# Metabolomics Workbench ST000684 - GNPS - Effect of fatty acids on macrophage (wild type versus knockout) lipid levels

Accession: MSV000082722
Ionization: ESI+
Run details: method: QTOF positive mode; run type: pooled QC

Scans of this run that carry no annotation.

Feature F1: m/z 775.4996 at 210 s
59.064, 13; 149.018, 12; 184.073, 58; 219.169, 14; 301.137, 8; 385.270, 9; 385.302, 11; 391.281, 11; 413.271, 23; 445.212, 9; 459.217, 6; 497.307, 10; 590.523, 47; 616.495, 18; 634.457, 18; 671.272, 15; 713.356, 12; 715.385, 39; 715.440, 72; 715.461, 36; 715.511, 8; 715.548, 12; 717.446, 16; 739.495, 21; 757.506, 97; 757.531, 100; 769.817, 8

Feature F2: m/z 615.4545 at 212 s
59.065, 1; 89.061, 3; 133.085, 3; 177.109, 3; 221.137, 2; 224.179, 1; 297.320, 1; 301.144, 1; 309.179, 1; 335.121, 1; 337.119, 2; 339.734, 1; 341.339, 2; 353.219, 1; 426.330, 2; 440.345, 2; 468.372, 2; 480.819, 1; 481.244, 2; 555.253, 2; 555.295, 2; 559.350, 1; 570.388, 2; 597.228, 2; 598.408, 2; 606.942, 14; 607.440, 5; 615.457, 100

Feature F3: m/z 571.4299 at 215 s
59.063, 1; 89.059, 3; 117.089, 1; 133.084, 6; 177.111, 4; 199.125, 1; 221.135, 2; 243.148, 1; 265.163, 2; 293.204, 3; 297.315, 1; 301.142, 1; 309.189, 1; 341.335, 2; 377.804, 1; 385.363, 2; 413.265, 8; 428.266, 2; 436.775, 3; 522.388, 1; 535.142, 1; 536.420, 1; 547.337, 1; 554.411, 3; 561.478, 1; 562.914, 23; 563.413, 6; 571.429, 100

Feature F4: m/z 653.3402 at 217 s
181.018, 5; 181.030, 6; 271.198, 3; 329.100, 9; 369.182, 100; 409.066, 7; 413.255, 8; 447.132, 3; 447.172, 38; 467.145, 5; 524.194, 5; 524.215, 8; 538.485, 13; 538.522, 10; 538.556, 3; 541.156, 26; 580.264, 20; 593.198, 4; 593.379, 3; 597.215, 49; 597.280, 5; 621.295, 7; 635.309, 4; 636.328, 61; 636.355, 13; 636.401, 5; 653.344, 89

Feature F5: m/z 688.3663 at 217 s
105.069, 9; 149.022, 29; 150.026, 8; 151.024, 5; 167.036, 7; 205.081, 6; 279.164, 7; 280.158, 22; 281.162, 9; 285.171, 16; 391.282, 44; 392.298, 31; 393.285, 18; 393.301, 9; 415.239, 5; 431.223, 22; 431.246, 10; 483.216, 7; 483.376, 6; 503.303, 15; 511.258, 9; 549.274, 25; 551.285, 50; 628.477, 4; 653.524, 5; 671.341, 58; 671.480, 8; 688.368, 100

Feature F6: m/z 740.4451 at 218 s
88.112, 50; 184.069, 4; 219.174, 7; 359.225, 7; 369.186, 4; 377.228, 6; 381.296, 100; 382.299, 100; 413.250, 5; 413.271, 13; 414.256, 6; 414.274, 7; 543.182, 5; 557.472, 5; 599.505, 9; 625.524, 40; 655.312, 16; 655.333, 6; 682.483, 5; 696.250, 5; 705.415, 5; 722.494, 4; 722.552, 5; 723.421, 5; 723.486, 12

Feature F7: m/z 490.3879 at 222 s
83.085, 3; 88.113, 2; 93.067, 1; 99.092, 1; 100.113, 28; 113.057, 1; 149.024, 6; 167.106, 2; 313.289, 7; 327.294, 4; 409.302, 5; 409.322, 2; 430.328, 5; 455.333, 5; 455.361, 7; 473.262, 4; 473.281, 8; 490.392, 100

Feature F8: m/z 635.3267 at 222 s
163.113, 2; 215.138, 1; 219.174, 3; 241.196, 1; 243.178, 1; 271.205, 2; 279.114, 2; 335.177, 1; 353.192, 1; 361.091, 2; 381.281, 1; 411.070, 1; 467.136, 6; 523.200, 14; 579.258, 18; 579.297, 3; 635.324, 100

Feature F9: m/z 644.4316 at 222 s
59.064, 1; 133.088, 1; 146.979, 5; 177.111, 1; 221.140, 1; 353.221, 1; 366.135, 2; 371.212, 2; 423.318, 2; 439.341, 1; 439.384, 4; 459.271, 5; 461.359, 5; 469.353, 2; 480.431, 1; 481.406, 1; 553.338, 1; 584.286, 5; 584.384, 1; 585.356, 16; 609.435, 2; 627.261, 2; 627.358, 1; 627.398, 1; 627.436, 2; 627.460, 1; 627.510, 1; 644.428, 100

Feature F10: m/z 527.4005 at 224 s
59.064, 5; 89.059, 4; 133.083, 4; 177.102, 2; 177.112, 4; 221.137, 3; 301.144, 1; 328.209, 1; 342.307, 3; 407.361, 3; 414.279, 2; 423.317, 1; 460.401, 1; 467.223, 1; 467.326, 2; 474.435, 3; 486.244, 1; 492.213, 2; 492.412, 3; 509.360, 3; 509.437, 2; 510.389, 3; 510.422, 2; 518.888, 24; 519.371, 1; 519.392, 4; 525.700, 2; 527.405, 100

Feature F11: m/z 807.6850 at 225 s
184.074, 2; 391.285, 1; 406.349, 1; 407.349, 39; 413.266, 1; 414.271, 1; 415.272, 1; 416.277, 1; 417.285, 1; 417.371, 2; 425.358, 2; 622.538, 1; 687.423, 3; 789.551, 1; 807.683, 100

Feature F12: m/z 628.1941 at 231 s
73.048, 2; 207.031, 7; 223.063, 24; 241.074, 3; 266.999, 21; 281.051, 19; 297.083, 7; 341.018, 18; 355.070, 92; 371.102, 100; 389.112, 2; 429.089, 16; 445.119, 27; 453.357, 3; 593.157, 8; 611.167, 5; 628.193, 74

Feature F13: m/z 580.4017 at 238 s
119.085, 5; 184.073, 15; 301.139, 100; 302.143, 91; 307.119, 2; 325.124, 2; 399.345, 3; 413.273, 6; 439.375, 9; 473.162, 3; 562.396, 3; 563.375, 10

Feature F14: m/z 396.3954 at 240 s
59.062, 82; 88.114, 4; 117.103, 3; 118.086, 3; 118.124, 3; 154.029, 5; 172.039, 5; 173.036, 2; 182.116, 3; 185.146, 2; 225.092, 2; 284.164, 4; 295.194, 3; 336.206, 3; 338.340, 8; 351.341, 2; 354.191, 2; 355.235, 3; 361.189, 2; 361.347, 4; 378.275, 2; 378.343, 2; 379.170, 2; 379.226, 3; 379.321, 7; 379.353, 9; 396.392, 100

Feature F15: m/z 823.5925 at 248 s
184.071, 3; 256.263, 2; 413.272, 1; 640.531, 12; 763.413, 1; 764.520, 12; 805.553, 4; 823.591, 100

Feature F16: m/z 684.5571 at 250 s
89.061, 1; 133.065, 1; 133.088, 2; 149.020, 1; 177.110, 1; 221.135, 1; 293.212, 1; 294.199, 1; 309.193, 1; 341.342, 1; 385.373, 2; 412.179, 1; 415.248, 1; 429.081, 1; 442.186, 1; 543.321, 1; 547.268, 1; 602.418, 1; 602.443, 1; 624.305, 1; 631.509, 1; 643.322, 1; 649.458, 1; 649.498, 2; 667.346, 3; 667.461, 1; 667.533, 16; 684.563, 100

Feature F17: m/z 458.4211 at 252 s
88.113, 87; 153.019, 5; 177.111, 5; 233.155, 10; 285.173, 5; 286.166, 7; 301.144, 7; 315.173, 10; 341.303, 7; 357.277, 6; 373.348, 9; 377.309, 16; 385.254, 5; 391.358, 28; 397.295, 5; 398.299, 70; 400.376, 9; 405.361, 8; 405.406, 5; 409.342, 25; 409.378, 13; 423.343, 9; 423.376, 41; 440.388, 7; 441.326, 29; 441.370, 12; 441.390, 27; 458.417, 100

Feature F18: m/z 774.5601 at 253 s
184.072, 14; 756.553, 38; 774.558, 100

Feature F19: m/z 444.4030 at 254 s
59.062, 17; 67.056, 2; 95.086, 4; 109.098, 4; 121.099, 5; 139.111, 4; 185.119, 15; 193.187, 3; 239.242, 6; 311.283, 4; 311.299, 7; 315.256, 6; 337.310, 4; 349.323, 3; 349.357, 3; 377.348, 10; 381.374, 3; 395.344, 3; 395.365, 5; 403.290, 9; 409.336, 5; 409.368, 48; 409.389, 6; 426.366, 6; 427.332, 6; 427.354, 7; 427.379, 33; 444.400, 100

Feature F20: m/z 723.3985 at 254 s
59.063, 6; 184.072, 14; 185.077, 3; 219.167, 1; 252.128, 1; 413.264, 1; 478.326, 1; 479.341, 2; 497.334, 1; 589.187, 1; 608.550, 1; 608.574, 1; 625.529, 2; 641.281, 1; 705.476, 2; 706.449, 1; 706.521, 1; 721.111, 1; 721.151, 1; 723.401, 100

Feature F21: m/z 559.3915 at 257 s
59.062, 12; 88.110, 2; 113.061, 5; 247.119, 1; 281.090, 2; 283.062, 1; 291.162, 6; 301.132, 1; 454.375, 1; 455.970, 2; 467.181, 1; 477.397, 1; 499.213, 4; 499.292, 3; 499.305, 1; 501.250, 1; 506.452, 1; 515.334, 2; 517.333, 1; 524.406, 2; 524.433, 2; 524.485, 1; 541.391, 1; 541.431, 3; 542.394, 2; 542.420, 1; 542.486, 2; 559.396, 100

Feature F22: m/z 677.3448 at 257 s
59.062, 4; 101.107, 2; 184.075, 1; 285.169, 1; 339.347, 1; 399.303, 1; 509.195, 1; 579.534, 7; 616.142, 1; 616.181, 1; 617.132, 1; 617.179, 39; 617.266, 1; 660.487, 1; 677.337, 100

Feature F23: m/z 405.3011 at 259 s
57.071, 8; 59.066, 3; 71.087, 10; 85.103, 5; 113.135, 8; 127.077, 4; 127.149, 4; 149.024, 43; 241.028, 2; 261.166, 4; 275.168, 4; 279.160, 5; 293.177, 3; 301.134, 7; 322.235, 1; 323.219, 3; 388.350, 2; 405.307, 100

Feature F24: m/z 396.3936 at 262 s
59.062, 100; 118.087, 3; 118.122, 3; 289.254, 4; 295.198, 2; 336.283, 2; 338.209, 2; 338.345, 6; 354.300, 7; 361.337, 3; 378.299, 3; 379.230, 3; 379.303, 3; 379.354, 8; 396.393, 81

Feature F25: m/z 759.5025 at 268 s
177.129, 14; 184.072, 33; 185.072, 5; 219.173, 100; 281.138, 2; 369.199, 4; 369.296, 12; 431.176, 3; 600.506, 2; 618.484, 5; 618.504, 7; 701.414, 4; 741.509, 40; 741.535, 70; 742.464, 11; 742.492, 7

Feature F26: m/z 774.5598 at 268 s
124.995, 1; 184.072, 14; 633.512, 1; 715.472, 1; 756.557, 25; 774.564, 100

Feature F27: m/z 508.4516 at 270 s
59.063, 3; 118.040, 4; 118.085, 4; 118.124, 9; 133.091, 2; 203.110, 4; 230.252, 3; 323.086, 2; 391.291, 5; 409.122, 6; 435.232, 12; 448.322, 4; 491.284, 4; 491.304, 7; 491.361, 3; 491.434, 95; 508.457, 100

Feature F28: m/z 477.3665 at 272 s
59.064, 22; 147.020, 2; 159.079, 3; 205.037, 3; 213.163, 5; 215.142, 11; 223.053, 17; 229.004, 3; 241.064, 3; 243.175, 5; 271.208, 19; 279.112, 33; 281.134, 2; 297.138, 6; 305.035, 21; 335.180, 55; 343.085, 3; 361.098, 33; 391.286, 2; 394.230, 4; 417.159, 100; 418.171, 3; 435.185, 3; 441.411, 3; 445.341, 2; 459.421, 3; 460.270, 6; 477.365, 74

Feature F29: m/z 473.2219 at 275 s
147.019, 10; 147.117, 4; 165.031, 5; 210.991, 3; 229.002, 4; 305.034, 5; 305.128, 3; 361.095, 12; 361.193, 8; 417.159, 100; 417.259, 3; 473.221, 51

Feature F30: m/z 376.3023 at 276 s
86.097, 5; 88.075, 2; 125.000, 9; 166.061, 2; 184.072, 100; 185.076, 2; 254.245, 2; 256.263, 75; 257.188, 2; 257.266, 6; 312.290, 4; 376.302, 86

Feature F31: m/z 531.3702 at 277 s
59.063, 11; 88.073, 2; 88.112, 47; 89.071, 2; 89.118, 7; 181.116, 1; 313.283, 3; 397.287, 2; 496.410, 1; 496.419, 1; 531.372, 100

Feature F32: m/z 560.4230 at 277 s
81.074, 1; 88.113, 15; 117.096, 1; 118.080, 1; 170.130, 2; 287.175, 1; 313.274, 3; 369.364, 2; 383.325, 5; 511.393, 1; 525.428, 7; 543.418, 13; 560.424, 100

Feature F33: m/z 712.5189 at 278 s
88.113, 89; 89.116, 38; 184.072, 97; 509.236, 29; 521.439, 22; 522.466, 59; 523.447, 22; 523.470, 100; 583.320, 23; 597.467, 63; 621.311, 40; 621.351, 65; 624.349, 16; 643.299, 95; 644.277, 62; 644.302, 58; 646.320, 16; 659.523, 25; 668.306, 42; 694.345, 98; 694.369, 85; 694.390, 17; 694.499, 26; 695.438, 17; 695.480, 64; 695.519, 43; 695.548, 26; 695.585, 26

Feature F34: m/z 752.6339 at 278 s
132.137, 9; 184.072, 16; 185.074, 3; 256.263, 15; 257.266, 11; 568.530, 16; 569.533, 86; 692.520, 11; 693.527, 100; 750.194, 3

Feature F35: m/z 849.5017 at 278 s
184.071, 4; 219.171, 4; 228.191, 3; 269.229, 4; 293.226, 6; 311.237, 6; 349.279, 3; 350.272, 3; 383.270, 3; 384.047, 4; 385.274, 100; 387.300, 3; 388.296, 3; 465.258, 4; 489.256, 7; 521.266, 6; 551.305, 6; 552.190, 3; 571.450, 3; 572.476, 14; 621.302, 5; 622.305, 12; 643.303, 3; 751.585, 3; 831.488, 27; 831.545, 3; 831.572, 10; 832.516, 9

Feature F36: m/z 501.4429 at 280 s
59.063, 30; 173.133, 2; 466.365, 3; 483.352, 4; 484.420, 14; 501.438, 100

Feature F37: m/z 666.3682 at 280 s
335.178, 2; 433.152, 2; 453.123, 2; 509.183, 9; 551.504, 36; 565.246, 6; 621.311, 77; 666.368, 100

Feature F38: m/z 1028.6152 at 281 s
391.284, 2; 509.186, 5; 565.247, 7; 621.310, 100; 638.337, 50; 1028.615, 20

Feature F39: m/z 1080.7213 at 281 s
191.180, 2; 425.377, 9; 460.416, 47; 509.185, 4; 565.243, 6; 621.309, 100; 638.333, 39; 1080.712, 59

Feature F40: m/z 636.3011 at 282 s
184.068, 23; 219.178, 29; 349.130, 6; 495.420, 23; 509.178, 10; 521.452, 7; 538.520, 10; 565.210, 21; 565.250, 4; 601.450, 18; 619.321, 18; 621.306, 100; 621.333, 7

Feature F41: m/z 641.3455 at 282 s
455.130, 3; 456.131, 3; 510.188, 3; 511.193, 10; 512.195, 16; 567.254, 5; 568.259, 16; 623.317, 5; 624.321, 100; 641.349, 19

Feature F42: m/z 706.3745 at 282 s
86.073, 22; 184.073, 17; 296.219, 5; 300.092, 5; 342.034, 5; 343.017, 15; 345.018, 5; 355.068, 5; 356.071, 7; 357.067, 16; 358.077, 13; 359.066, 10; 371.122, 5; 373.096, 15; 374.098, 9; 375.101, 5; 431.089, 9; 432.080, 7; 433.085, 7; 446.132, 5; 447.117, 8; 448.109, 9; 521.458, 53; 565.486, 12; 591.553, 5; 622.315, 5; 646.299, 21; 706.376, 100

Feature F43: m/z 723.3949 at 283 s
102.129, 35; 103.088, 3; 103.131, 7; 509.189, 4; 510.192, 5; 566.254, 4; 621.310, 23; 622.317, 100

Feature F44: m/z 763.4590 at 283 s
143.120, 11; 143.154, 100; 184.071, 4; 309.243, 2; 310.253, 3; 311.259, 25; 312.264, 21; 337.274, 24; 338.278, 26; 574.494, 3; 578.533, 5; 703.309, 19; 728.495, 10; 745.574, 2; 746.506, 27; 763.465, 80

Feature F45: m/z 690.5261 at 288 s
69.047, 38; 70.053, 5; 125.001, 6; 184.071, 100; 185.072, 12; 186.073, 10; 242.249, 16; 282.281, 3; 301.136, 4; 311.259, 5; 395.339, 3; 413.262, 4; 413.283, 5; 549.481, 5; 575.463, 5; 575.506, 84; 575.536, 4; 613.506, 6; 622.297, 13; 622.339, 4; 630.317, 8; 630.460, 7; 637.432, 4; 655.463, 22; 673.433, 9; 673.458, 6; 673.481, 9; 688.232, 6

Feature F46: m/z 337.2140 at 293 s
59.063, 100; 250.225, 3; 337.216, 63

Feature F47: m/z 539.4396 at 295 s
59.063, 2; 149.096, 12; 163.111, 3; 189.089, 4; 191.106, 19; 206.116, 7; 208.133, 9; 217.083, 4; 234.112, 4; 235.095, 3; 252.123, 21; 261.112, 4; 505.390, 3; 522.418, 100; 539.441, 42

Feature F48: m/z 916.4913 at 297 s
279.161, 6; 509.189, 5; 529.245, 2; 565.240, 7; 621.311, 100; 638.337, 35

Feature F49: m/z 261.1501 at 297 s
54.991, 12; 98.976, 100; 99.978, 27; 140.005, 46; 140.995, 12; 141.004, 12; 141.017, 8; 141.051, 4; 157.096, 12; 158.995, 4; 159.033, 23; 160.002, 4; 160.035, 48; 201.060, 42; 201.076, 35; 219.101, 10; 219.119, 14; 220.093, 5

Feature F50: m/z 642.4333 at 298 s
105.069, 13; 119.087, 4; 129.048, 2; 301.138, 3; 309.256, 2; 313.268, 6; 351.267, 4; 369.222, 3; 385.285, 5; 453.349, 3; 453.376, 3; 467.373, 3; 483.374, 3; 505.341, 9; 507.411, 6; 589.485, 11; 607.499, 13; 625.334, 3; 625.409, 100; 625.434, 44; 625.501, 3

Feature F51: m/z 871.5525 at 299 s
184.069, 2; 385.269, 3; 386.276, 3; 387.290, 50; 388.299, 1; 389.292, 1; 392.288, 1; 480.408, 3; 481.413, 2; 594.508, 1; 688.504, 2; 688.525, 1; 697.499, 2; 697.519, 2; 697.544, 1; 698.518, 1; 699.539, 3; 773.549, 1; 811.467, 5; 811.500, 2; 812.492, 3; 813.585, 2; 813.609, 3; 853.550, 3; 853.577, 1; 871.561, 100
